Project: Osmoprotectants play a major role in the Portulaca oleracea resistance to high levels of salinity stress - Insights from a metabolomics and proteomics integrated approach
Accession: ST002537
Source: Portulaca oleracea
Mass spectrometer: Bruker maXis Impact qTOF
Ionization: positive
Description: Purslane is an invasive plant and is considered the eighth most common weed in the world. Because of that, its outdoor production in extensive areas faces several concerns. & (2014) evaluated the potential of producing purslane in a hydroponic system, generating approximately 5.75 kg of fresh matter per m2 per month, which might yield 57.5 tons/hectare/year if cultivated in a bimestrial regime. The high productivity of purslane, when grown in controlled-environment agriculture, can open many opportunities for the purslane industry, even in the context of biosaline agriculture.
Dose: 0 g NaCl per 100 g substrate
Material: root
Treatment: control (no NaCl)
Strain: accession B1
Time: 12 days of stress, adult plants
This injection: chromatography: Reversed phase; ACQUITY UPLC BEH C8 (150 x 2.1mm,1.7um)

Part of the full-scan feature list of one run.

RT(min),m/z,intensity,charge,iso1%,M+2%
7.88,371.3,2.8e3,-,-,-
7.94,294.9,2.7e3,-,-,-
7.98,371.3,2.9e3,-,-,-
8.01,323.1,3.1e3,-,-,-
8.08,622.0,3.6e3,-,-,-
8.11,371.3,2.6e3,-,-,-
8.15,371.3,2.8e3,-,-,-
8.15,323.1,2.7e3,-,-,-
8.19,323.1,2.6e3,-,-,-
8.20,294.9,3.6e3,-,-,-
8.22,305.1,6.5e3,-,-,-
8.24,573.5,7.0e3,1,42,15
8.25,323.1,3.2e3,-,-,-
8.25,595.5,3.1e3,1,54,-
8.28,559.5,4.3e3,-,-,-
8.33,529.5,3.1e3,-,-,-
8.41,371.3,2.7e3,-,-,-
8.45,371.3,2.8e3,-,-,-
8.53,323.1,2.7e3,-,-,-
8.54,371.3,2.6e3,-,-,-
8.67,323.1,2.7e3,-,-,-
8.71,323.1,2.6e3,-,-,-
8.74,294.9,2.6e3,-,-,-
8.79,371.3,3.0e3,-,-,-
8.80,323.1,3.1e3,-,-,-
8.86,371.3,3.1e3,-,-,-
8.88,294.9,2.9e3,-,-,-
8.97,922.0,3.2e3,-,-,-
8.97,294.9,3.0e3,-,-,-
8.98,323.1,3.1e3,-,-,-
9.02,371.2,2.8e3,-,-,-
9.03,294.9,2.6e3,-,-,-
9.05,323.1,3.0e3,-,-,-
9.13,371.3,2.7e3,-,-,-
9.15,323.1,2.9e3,-,-,-
9.20,371.3,2.9e3,1,34,-
9.21,294.9,2.9e3,-,-,-
9.21,307.2,2.7e3,1,30,-
9.23,371.3,2.7e3,-,-,-
9.28,294.9,3.2e3,-,-,-
9.30,323.1,2.8e3,-,-,-
9.31,371.3,2.8e3,-,-,-
9.37,323.1,2.7e3,-,-,-
9.41,323.1,2.9e3,-,-,-
9.51,307.2,3.2e3,-,-,-
9.51,371.3,3.1e3,-,-,-
9.54,294.9,2.9e3,-,-,-
9.57,447.4,2.8e3,-,-,-
9.58,442.5,2.7e3,1,43,-
9.59,371.3,3.7e3,-,-,-
9.62,294.9,3.5e3,-,-,-
9.64,451.5,2.8e3,1,35,-
9.64,323.1,2.7e3,-,-,-
9.69,323.1,3.0e3,-,-,-
9.74,371.3,3.2e3,-,-,-
9.77,323.1,2.6e3,-,-,-
9.87,323.1,2.8e3,-,-,-
9.89,371.3,2.8e3,-,-,-
9.89,294.9,2.8e3,-,-,-
9.92,323.1,3.0e3,-,-,-
9.92,371.3,2.8e3,-,-,-
9.96,623.5,2.7e3,-,-,-
9.97,922.0,2.7e3,-,-,-
10.02,371.3,2.9e3,-,-,-
10.02,323.1,2.9e3,-,-,-
10.02,295.0,2.7e3,-,-,-
10.02,601.5,6.6e3,1,49,18
10.05,623.5,3.2e3,-,-,-
10.07,323.1,2.7e3,-,-,-
10.12,922.0,3.1e3,-,-,-
10.13,323.1,3.4e3,-,-,-
10.17,590.5,2.9e3,-,-,-
10.22,371.3,3.2e3,-,-,-
10.24,294.9,3.3e3,-,-,-
10.28,323.1,3.2e3,-,-,-
10.35,371.3,3.1e3,-,-,-
10.35,294.9,2.7e3,-,-,-
10.36,323.1,2.8e3,-,-,-
10.40,371.3,3.0e3,-,-,-
10.45,294.9,2.8e3,-,-,-
10.48,323.1,3.1e3,-,-,-
10.56,371.3,3.5e3,1,35,-
10.57,323.1,3.0e3,-,-,-
10.57,922.0,3.1e3,-,-,-
10.60,294.9,3.2e3,-,-,-
10.66,294.9,2.8e3,-,-,-
10.71,371.3,2.9e3,-,-,-
10.72,294.9,2.7e3,-,-,-
10.74,323.1,2.9e3,-,-,-
10.76,371.3,3.4e3,-,-,-
10.77,294.9,2.8e3,-,-,-
10.80,323.1,3.2e3,-,-,-
10.84,371.3,2.9e3,-,-,-
10.90,371.3,2.6e3,-,-,-
10.95,413.3,7.1e3,-,-,-
10.95,837.7,4.4e3,1,64,22
10.95,853.6,4.2e3,1,56,-
10.98,832.7,2.6e3,-,-,-
11.01,371.3,3.0e3,-,-,-
11.01,294.9,2.7e3,-,-,-
